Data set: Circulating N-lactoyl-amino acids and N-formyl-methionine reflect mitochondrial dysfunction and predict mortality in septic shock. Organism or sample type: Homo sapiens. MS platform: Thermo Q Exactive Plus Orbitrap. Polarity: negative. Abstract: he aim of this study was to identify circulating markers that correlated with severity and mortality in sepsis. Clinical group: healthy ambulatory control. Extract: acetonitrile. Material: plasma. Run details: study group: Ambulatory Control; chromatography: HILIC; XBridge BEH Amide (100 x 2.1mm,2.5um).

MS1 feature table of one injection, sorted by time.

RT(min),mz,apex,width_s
2.17,179.868,3.2e4,8
2.19,232.976,1.7e5,10
2.19,243.766,5.3e4,13
2.21,230.978,1.7e5,10
2.21,257.078,7.2e4,14
2.21,375.605,3.0e4,11
2.23,135.045,1.3e5,20
2.23,626.347,8.6e4,28
2.23,624.249,4.3e4,12
2.23,350.151,3.4e4,26
2.23,425.137,3.2e4,8
2.23,275.955,3.1e4,7
2.25,602.347,5.6e5,29
2.25,565.363,2.5e5,28
2.25,111.020,2.4e5,14
2.25,604.363,1.1e5,28
2.25,481.313,1.1e5,30
2.25,122.025,9.8e4,51
2.25,196.098,9.6e4,14
2.25,585.331,8.1e4,28
2.25,576.331,7.3e4,20
2.25,197.057,4.9e4,11
2.25,510.253,4.8e4,20
2.25,301.683,4.2e4,13
2.25,377.270,3.9e4,22
2.25,656.274,3.8e4,41
2.25,115.015,3.0e4,17
2.27,93.035,6.0e5,10
2.27,106.044,1.1e5,16
2.27,506.324,5.4e4,22
2.27,508.340,4.6e4,19
2.27,321.003,4.6e4,5
2.27,436.284,4.1e4,31
2.27,183.139,3.6e4,23
2.27,135.020,3.2e4,54
2.27,120.057,3.0e4,45
2.29,119.050,3.3e5,8
2.29,194.036,3.1e5,13
2.29,563.347,2.7e5,28
2.29,449.255,1.1e5,18
2.29,91.056,9.5e4,16
2.29,541.335,9.3e4,26
2.29,504.309,7.9e4,24
2.29,196.053,6.5e4,23
2.29,140.986,5.9e4,14
2.29,564.331,5.6e4,23
2.29,194.031,5.4e4,11
2.29,566.347,5.3e4,18
2.29,198.114,5.1e4,29
2.29,168.086,5.1e4,14
2.29,319.005,4.5e4,6
2.29,213.078,3.9e4,90
2.29,583.345,3.4e4,12
2.29,313.079,3.1e4,42
2.29,157.062,3.1e4,21
2.29,596.358,3.0e4,14
2.29,161.028,2.9e4,13
2.31,561.331,4.6e5,25
2.31,480.310,4.2e5,30
2.31,552.331,2.9e5,24
2.31,134.895,2.5e5,7
2.31,193.956,2.1e5,8
2.31,124.040,2.0e5,19
2.31,568.362,1.9e5,28
2.31,113.036,1.3e5,14
2.31,122.025,1.3e5,7
2.31,136.892,8.0e4,7
2.31,636.350,7.3e4,20
2.31,600.331,6.7e4,25
2.31,558.333,4.8e4,14
2.31,194.015,4.7e4,26
2.31,194.074,3.9e4,16
2.33,409.237,1.1e5,17
2.33,105.038,7.0e4,22
2.33,230.023,4.5e4,15
2.33,435.252,4.4e4,17
2.33,162.056,3.3e4,26
2.33,223.134,3.2e4,27
2.33,168.030,3.1e4,43
2.33,433.237,3.0e4,28
2.35,167.083,4.4e5,17
2.35,540.331,2.9e5,28
2.35,129.019,1.7e5,16
2.35,93.010,1.5e5,94
2.35,580.326,1.5e5,16
2.35,152.012,9.6e4,14
2.35,195.044,9.2e4,12
2.35,199.109,9.0e4,12
2.35,239.079,7.4e4,10
2.35,554.392,7.4e4,24
2.35,140.072,4.7e4,19
2.37,181.051,6.5e5,23
2.37,73.030,5.5e5,30
2.37,556.326,5.0e5,24
2.37,500.279,4.1e5,23
2.37,524.279,2.2e5,22
2.37,530.302,1.6e5,14
2.37,195.043,1.2e5,22
2.37,343.213,1.1e5,30
2.37,689.379,8.4e4,16
